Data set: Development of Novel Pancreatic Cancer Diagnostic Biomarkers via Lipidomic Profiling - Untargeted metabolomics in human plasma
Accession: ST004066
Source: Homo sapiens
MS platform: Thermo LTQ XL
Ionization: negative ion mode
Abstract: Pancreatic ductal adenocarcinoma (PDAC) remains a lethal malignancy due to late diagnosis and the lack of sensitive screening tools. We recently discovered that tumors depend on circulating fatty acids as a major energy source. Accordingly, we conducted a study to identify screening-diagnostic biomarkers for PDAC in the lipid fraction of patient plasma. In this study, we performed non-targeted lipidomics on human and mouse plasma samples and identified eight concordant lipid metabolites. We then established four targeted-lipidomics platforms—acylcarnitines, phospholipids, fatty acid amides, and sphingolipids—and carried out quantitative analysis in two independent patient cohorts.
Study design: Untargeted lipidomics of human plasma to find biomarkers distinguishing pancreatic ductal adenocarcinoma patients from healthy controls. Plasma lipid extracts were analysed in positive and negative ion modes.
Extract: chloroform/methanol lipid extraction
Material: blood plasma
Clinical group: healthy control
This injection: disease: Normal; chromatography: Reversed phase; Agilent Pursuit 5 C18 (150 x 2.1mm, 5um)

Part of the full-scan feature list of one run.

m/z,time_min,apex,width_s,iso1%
173.1,10.04,1.1e5,10,-
243.2,10.04,4.5e4,5,-
215.2,10.04,4.2e4,7,-
201.1,10.05,5.8e4,6,-
293.2,10.05,2.3e4,55,-
341.3,10.05,1.8e4,18,-
803.6,10.09,2.5e4,11,-
829.6,10.28,1.6e4,13,-
855.7,10.34,1.6e4,16,-
832.6,10.36,1.4e4,9,-
173.1,10.83,9.1e4,390,-
229.2,10.83,6.0e4,245,-
201.1,10.83,5.6e4,11,-
243.2,10.83,4.9e4,5,-
285.2,10.83,4.1e4,244,-
159.1,10.83,3.3e4,77,-
139.0,10.83,2.7e4,58,-
293.2,10.83,2.7e4,90,-
243.2,10.88,4.6e4,11,-
201.1,11.06,5.8e4,17,-
243.2,11.06,5.2e4,19,-
271.2,11.06,4.3e4,244,-
215.2,11.06,4.2e4,17,-
313.3,11.06,3.3e4,244,-
341.3,11.10,2.1e4,8,-
299.3,11.15,3.6e4,245,-
327.3,11.20,3.0e4,95,-
215.2,11.21,3.8e4,18,-
213.0,11.24,2.2e4,16,-
243.2,11.40,4.0e4,7,-
249.0,11.51,4.8e4,73,-
243.2,11.53,4.1e4,7,-
130.0,11.53,2.9e4,58,-
213.0,11.53,2.0e4,10,-
238.9,11.54,2.1e4,14,-
243.2,11.58,3.8e4,4,-
175.0,11.64,3.1e4,77,-
243.2,11.68,4.3e4,6,-
187.1,11.68,3.2e4,247,-
201.1,11.69,5.1e4,26,-
